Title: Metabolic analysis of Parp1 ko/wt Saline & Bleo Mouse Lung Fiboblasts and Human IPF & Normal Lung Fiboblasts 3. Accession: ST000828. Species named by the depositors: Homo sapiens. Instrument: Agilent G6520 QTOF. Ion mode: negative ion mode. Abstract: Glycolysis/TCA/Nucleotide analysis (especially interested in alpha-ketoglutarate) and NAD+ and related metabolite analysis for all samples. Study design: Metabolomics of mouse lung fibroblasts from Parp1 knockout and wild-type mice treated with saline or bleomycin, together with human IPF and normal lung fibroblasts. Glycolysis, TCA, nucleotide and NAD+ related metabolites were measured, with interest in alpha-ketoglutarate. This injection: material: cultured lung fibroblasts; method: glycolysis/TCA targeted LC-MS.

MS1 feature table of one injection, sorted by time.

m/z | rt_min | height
183.005 | 33.53 | 8.3e2
112.984 | 33.53 | 6.8e2
176.893 | 33.53 | 6.6e2
725.524 | 33.53 | 5.9e2
201.039 | 33.53 | 5.4e2
174.990 | 33.54 | 8.0e2
211.064 | 33.54 | 6.4e2
481.962 | 33.54 | 6.0e2
325.017 | 33.56 | 9.0e2
599.098 | 33.56 | 5.4e2
151.053 | 33.58 | 1.0e3
223.021 | 33.58 | 8.2e2
271.159 | 33.58 | 6.2e2
329.096 | 33.58 | 5.7e2
177.041 | 33.61 | 8.7e2
171.101 | 33.63 | 9.6e2
195.809 | 33.63 | 7.5e2
173.956 | 33.63 | 6.5e2
1080.011 | 33.63 | 5.7e2
249.976 | 33.63 | 5.4e2
197.808 | 33.63 | 5.1e2
152.933 | 33.64 | 7.3e2
339.032 | 33.64 | 6.6e2
608.102 | 33.64 | 6.0e2
286.102 | 33.64 | 5.9e2
858.972 | 33.64 | 5.4e2
325.012 | 33.66 | 8.6e2
303.231 | 33.68 | 7.7e2
339.023 | 33.68 | 5.7e2
725.513 | 33.68 | 5.3e2
935.963 | 33.68 | 5.2e2
225.082 | 33.69 | 6.1e2
388.132 | 33.69 | 5.1e2
450.101 | 33.69 | 4.9e2
199.171 | 33.69 | 4.9e2
211.065 | 33.71 | 6.0e2
293.178 | 33.71 | 5.7e2
116.070 | 33.73 | 5.0e2
150.934 | 33.74 | 8.4e2
305.019 | 33.74 | 8.2e2
330.913 | 33.74 | 6.8e2
280.974 | 33.74 | 5.7e2
347.085 | 33.76 | 6.0e2
311.166 | 33.78 | 1.0e3
262.061 | 33.78 | 7.4e2
174.990 | 33.79 | 9.2e2
347.008 | 33.79 | 7.7e2
209.070 | 33.79 | 6.9e2
469.943 | 33.79 | 5.4e2
286.908 | 33.79 | 4.9e2
174.954 | 33.81 | 7.5e2
317.087 | 33.81 | 4.9e2
187.097 | 33.83 | 5.6e2
286.101 | 33.84 | 6.2e2
277.050 | 33.84 | 5.6e2
177.036 | 33.86 | 8.5e2
242.177 | 33.86 | 7.6e2
183.004 | 33.86 | 7.5e2
223.018 | 33.86 | 6.8e2
603.955 | 33.86 | 6.4e2
280.976 | 33.88 | 5.2e2
727.536 | 33.88 | 4.8e2
235.178 | 33.89 | 1.0e3
305.246 | 33.89 | 6.5e2
449.100 | 33.89 | 5.7e2
276.049 | 33.89 | 5.4e2
250.039 | 33.91 | 8.1e2
192.956 | 33.91 | 6.2e2
435.083 | 33.93 | 8.7e2
269.244 | 33.93 | 7.5e2
174.987 | 33.93 | 7.3e2
138.018 | 33.93 | 5.0e2
232.923 | 33.94 | 9.5e2
330.919 | 33.94 | 6.8e2
113.021 | 33.96 | 6.9e2
230.984 | 33.96 | 5.3e2
969.006 | 33.96 | 5.0e2
417.073 | 33.99 | 9.5e2
135.000 | 33.99 | 5.2e2
866.008 | 33.99 | 5.1e2
316.062 | 34.01 | 1.1e3
223.020 | 34.01 | 8.7e2
345.007 | 34.01 | 5.3e2
211.061 | 34.02 | 6.9e2
423.096 | 34.02 | 6.1e2
271.085 | 34.04 | 8.6e2
339.031 | 34.04 | 5.6e2
1062.026 | 34.06 | 7.4e2
171.102 | 34.07 | 9.7e2
272.884 | 34.07 | 6.5e2
174.953 | 34.07 | 6.2e2
199.167 | 34.09 | 6.8e2
316.066 | 34.09 | 5.4e2
269.247 | 34.12 | 7.5e2
138.021 | 34.12 | 4.9e2
330.917 | 34.14 | 7.0e2
176.988 | 34.16 | 8.7e2
357.929 | 34.16 | 8.5e2
469.943 | 34.16 | 6.2e2
286.911 | 34.16 | 5.3e2
989.002 | 34.16 | 5.1e2
311.167 | 34.17 | 1.1e3
195.029 | 34.17 | 8.0e2
196.903 | 34.17 | 6.7e2
347.010 | 34.17 | 6.6e2
112.985 | 34.17 | 5.9e2
984.993 | 34.17 | 5.2e2
388.129 | 34.17 | 5.2e2
153.869 | 34.17 | 5.0e2
150.934 | 34.19 | 1.0e3
593.975 | 34.19 | 6.2e2
249.152 | 34.19 | 5.3e2
235.179 | 34.21 | 1.1e3
209.073 | 34.21 | 6.6e2
174.990 | 34.24 | 9.2e2
305.016 | 34.24 | 8.9e2
347.089 | 34.24 | 6.4e2
113.023 | 34.26 | 5.2e2
858.980 | 34.26 | 5.1e2
269.242 | 34.27 | 6.8e2
1005.016 | 34.27 | 5.2e2
271.082 | 34.29 | 9.1e2
312.909 | 34.29 | 6.6e2
118.969 | 34.29 | 5.9e2
142.018 | 34.31 | 6.3e2
286.100 | 34.31 | 6.2e2
242.219 | 34.31 | 5.4e2
262.063 | 34.32 | 8.2e2
232.922 | 34.32 | 7.7e2
984.999 | 34.32 | 6.5e2
135.039 | 34.32 | 5.1e2
116.072 | 34.32 | 5.0e2
235.182 | 34.34 | 1.1e3
171.100 | 34.34 | 1.0e3
305.246 | 34.34 | 7.7e2
608.607 | 34.34 | 5.5e2
481.958 | 34.36 | 5.4e2
437.107 | 34.36 | 5.1e2
724.984 | 34.36 | 5.0e2
387.019 | 34.37 | 5.9e2
213.184 | 34.37 | 5.0e2
1031.018 | 34.39 | 9.1e2
195.033 | 34.39 | 6.0e2
181.005 | 34.39 | 6.0e2
1036.059 | 34.39 | 6.0e2
211.065 | 34.41 | 8.2e2
593.978 | 34.41 | 6.1e2
963.001 | 34.41 | 6.0e2
1007.993 | 34.42 | 9.7e2
232.926 | 34.42 | 7.5e2
201.039 | 34.42 | 7.2e2
357.931 | 34.42 | 7.0e2
387.012 | 34.42 | 6.5e2
469.946 | 34.42 | 5.4e2
858.970 | 34.42 | 5.3e2
1177.240 | 34.42 | 5.0e2
449.098 | 34.42 | 4.9e2
840.002 | 34.42 | 4.9e2
176.993 | 34.44 | 9.0e2
150.934 | 34.44 | 8.5e2
271.086 | 34.44 | 7.3e2
276.049 | 34.44 | 7.1e2
277.048 | 34.44 | 5.1e2
171.103 | 34.46 | 1.0e3
199.170 | 34.46 | 6.7e2
196.902 | 34.46 | 6.2e2
115.038 | 34.47 | 4.9e2
757.983 | 34.49 | 6.4e2
174.954 | 34.51 | 5.3e2
279.227 | 34.51 | 5.2e2
347.008 | 34.52 | 8.4e2
135.000 | 34.52 | 5.9e2
94.925 | 34.54 | 5.4e2
325.017 | 34.56 | 7.6e2
347.089 | 34.57 | 6.8e2
329.096 | 34.57 | 6.5e2
725.526 | 34.59 | 7.0e2
293.177 | 34.59 | 5.9e2
116.074 | 34.59 | 5.6e2
345.010 | 34.60 | 7.0e2
1010.020 | 34.60 | 5.6e2
909.988 | 34.60 | 5.1e2
265.145 | 34.62 | 6.5e2
330.917 | 34.62 | 6.0e2
174.989 | 34.64 | 1.0e3
298.999 | 34.64 | 8.1e2
211.063 | 34.64 | 8.1e2
449.102 | 34.64 | 5.2e2
174.992 | 34.65 | 7.0e2
113.020 | 34.65 | 6.5e2
195.809 | 34.65 | 5.6e2
329.090 | 34.65 | 5.5e2
242.176 | 34.67 | 8.1e2
183.004 | 34.67 | 5.9e2
599.097 | 34.67 | 5.0e2
176.986 | 34.69 | 8.6e2
249.972 | 34.70 | 6.1e2
185.153 | 34.70 | 6.0e2
347.085 | 34.70 | 5.0e2
271.083 | 34.72 | 8.7e2
